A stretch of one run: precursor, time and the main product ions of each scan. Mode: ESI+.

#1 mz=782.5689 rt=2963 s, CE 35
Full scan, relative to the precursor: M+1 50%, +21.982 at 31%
strong (>30%): 502.4048 520.2934 723.2359
medium (5-30%): 500.2714 501.6050 553.3619 577.1328 599.0432 637.4659 648.1903 651.5273 699.6174
weak (<5%): 503.7120 573.5065 577.7480 587.6516 599.7723 695.5790 698.3876 708.5323 724.0252 754.0266

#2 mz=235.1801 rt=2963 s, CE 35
strong (>30%): 86.0110
weak (<5%): 87.0560

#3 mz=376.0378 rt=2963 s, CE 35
strong (>30%): 307.9692
medium (5-30%): 308.9885

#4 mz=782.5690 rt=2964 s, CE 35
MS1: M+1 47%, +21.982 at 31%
strong (>30%): 502.3975 520.1873 723.1383
medium (5-30%): 521.0295 576.8913 599.4898 683.6317 736.4568 764.4251
weak (<5%): 446.3321 449.1537 459.3071 765.4406

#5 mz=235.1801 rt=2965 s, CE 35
strong (>30%): 86.0031
medium (5-30%): 87.0592

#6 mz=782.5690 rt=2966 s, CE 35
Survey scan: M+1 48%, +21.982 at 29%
strong (>30%): 502.3986 520.2402 723.1198
medium (5-30%): 396.3995 426.3357 436.2332 478.2881 503.5382 556.4707 599.4119 723.7237
weak (<5%): 415.2711 572.6811 651.4962

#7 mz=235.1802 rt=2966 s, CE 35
strong (>30%): 86.0512
weak (<5%): 87.1332

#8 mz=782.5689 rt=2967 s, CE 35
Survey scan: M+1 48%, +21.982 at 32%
strong (>30%): 502.2887 520.2280 723.3545
medium (5-30%): 331.3304 380.3550 446.5485 573.4794 574.5458 576.5306 583.5097 599.2140 647.3696 677.3763 722.3701 725.5374 734.3261 750.7497 766.6575
weak (<5%): 319.3606 522.5623 539.3641 752.0928

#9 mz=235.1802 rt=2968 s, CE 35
strong (>30%): 86.0078
medium (5-30%): 87.0980

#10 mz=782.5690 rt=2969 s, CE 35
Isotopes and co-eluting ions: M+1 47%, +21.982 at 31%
strong (>30%): 502.4100 520.3027 599.3985 723.4193
medium (5-30%): 458.4014 500.3585 565.5192 596.5607 643.5306 694.6180 707.9433 722.7422
weak (<5%): 649.4360

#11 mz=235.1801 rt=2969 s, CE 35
strong (>30%): 86.0621
weak (<5%): 87.1291

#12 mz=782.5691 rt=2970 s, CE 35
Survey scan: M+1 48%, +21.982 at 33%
strong (>30%): 502.3370 520.3430 651.9354 723.4251
medium (5-30%): 308.2675 501.4947 522.2811 599.4366 637.4475 680.4701
weak (<5%): 443.2831 456.4899 482.2599 504.4194 518.1608 600.1757 707.8791 722.4668 764.1632

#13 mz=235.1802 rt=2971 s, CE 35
strong (>30%): 86.0086
medium (5-30%): 87.0956

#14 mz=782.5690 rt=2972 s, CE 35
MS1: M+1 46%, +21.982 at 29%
strong (>30%): 502.3289 723.2939
medium (5-30%): 308.8571 520.2438 574.4407 595.1688 599.3310 652.4584
weak (<5%): 364.3959 426.3924 459.3668 500.7524 506.4601 511.3867 587.4276 699.4683 765.5548

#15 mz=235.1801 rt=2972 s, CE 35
strong (>30%): 86.0517
medium (5-30%): 87.0905

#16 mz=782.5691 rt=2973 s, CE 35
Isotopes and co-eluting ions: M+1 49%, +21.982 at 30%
strong (>30%): 502.4409 723.3018
medium (5-30%): 446.0719 500.5256 507.4041 519.8268 520.5223 583.4448 599.5098 637.4478 681.4992 720.8026 722.1785
weak (<5%): 518.6823 522.6068 555.2521 682.4296 699.1047

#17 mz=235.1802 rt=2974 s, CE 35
strong (>30%): 86.0246
weak (<5%): 87.0971

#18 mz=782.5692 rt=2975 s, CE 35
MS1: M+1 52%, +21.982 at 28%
strong (>30%): 502.2797 723.1696
medium (5-30%): 520.3082 599.3611 641.6961 707.6453 708.7477
weak (<5%): 407.1283 522.2758 577.7829 583.3550 596.1830 610.4493 669.4800 701.0735

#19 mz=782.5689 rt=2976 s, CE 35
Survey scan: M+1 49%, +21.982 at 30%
strong (>30%): 502.3103 520.1697 599.5237 723.3373
medium (5-30%): 377.3310 443.3113 500.6552 505.9181 522.3771 549.3664 577.5421 610.3173 627.0590 698.6529 707.7471 708.4199
weak (<5%): 503.4025 598.5116

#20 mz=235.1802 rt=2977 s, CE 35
strong (>30%): 86.0191
medium (5-30%): 87.0099

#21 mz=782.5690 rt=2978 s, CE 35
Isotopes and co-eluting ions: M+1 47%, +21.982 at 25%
strong (>30%): 502.4024 520.2815 599.5125 723.1365
medium (5-30%): 424.8880 467.4364 612.3066 638.3636 723.8031 760.6256 765.5871
weak (<5%): 408.1053 526.3130 580.4437

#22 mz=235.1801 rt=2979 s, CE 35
strong (>30%): 86.0088
medium (5-30%): 87.0150

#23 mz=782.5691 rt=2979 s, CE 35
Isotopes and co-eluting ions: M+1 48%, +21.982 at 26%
strong (>30%): 502.3242 520.1937 723.0319
medium (5-30%): 367.3251 406.8865 456.3268 580.2684 599.2816 609.3738 652.1975 708.8990 723.7288 736.9482 764.8389
weak (<5%): 445.8550 467.4047 526.6978 577.6884 651.4512

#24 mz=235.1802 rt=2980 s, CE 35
strong (>30%): 86.0265
medium (5-30%): 87.1394

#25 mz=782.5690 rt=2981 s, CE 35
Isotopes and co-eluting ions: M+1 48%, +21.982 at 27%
strong (>30%): 502.2260 520.3783 723.4016
medium (5-30%): 433.4454 501.2516 577.2858 599.6103 619.5640 650.5413 722.7451 760.5322 773.8565
weak (<5%): 265.1508 405.9882 519.3796 525.7411 526.4628 583.4420 605.2720 702.7415 714.0384

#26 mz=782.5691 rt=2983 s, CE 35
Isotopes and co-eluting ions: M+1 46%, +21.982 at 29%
strong (>30%): 502.3000 520.3049 723.3408
medium (5-30%): 309.9316 443.2953 573.7098 577.7529 599.3558 690.6519 692.6643 694.4131
weak (<5%): 439.9479 615.6823

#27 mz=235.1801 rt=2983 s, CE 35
strong (>30%): 86.0425
medium (5-30%): 87.0278

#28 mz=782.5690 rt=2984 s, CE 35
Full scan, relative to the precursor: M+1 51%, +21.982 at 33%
strong (>30%): 502.2593 520.1880 723.2017
medium (5-30%): 599.2937 644.3602 665.5330 694.0352 708.7665 754.5601
weak (<5%): 275.0491 405.8510 421.2476 445.1497 500.4952 504.5084 573.1110

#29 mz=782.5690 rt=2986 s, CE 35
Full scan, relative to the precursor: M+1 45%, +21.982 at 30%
strong (>30%): 502.3846 520.5244 722.9434 723.5848
medium (5-30%): 443.6860 599.0937 616.2725 695.8889 707.5189 767.5476
weak (<5%): 425.3165 459.3750 519.8908 526.4090 573.6355 653.7983 724.7852 745.8437

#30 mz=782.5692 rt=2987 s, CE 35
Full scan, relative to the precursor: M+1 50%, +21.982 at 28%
strong (>30%): 520.5393 723.3506
medium (5-30%): 502.2767 539.8553 577.8616 599.5554 610.6312 722.5975 752.9611
weak (<5%): 446.0746 459.2622 502.9511 577.2471 697.5768 724.1968 738.8885

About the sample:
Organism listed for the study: Cucurbita maxima
Mass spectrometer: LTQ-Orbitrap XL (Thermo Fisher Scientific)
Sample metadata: isolate: KDRI2022_SE67_CM0001; treatment: boiled; tissue: fruit; organism: Cucurbita maxima
Title: LC-MS analysis of boiled squash
Repository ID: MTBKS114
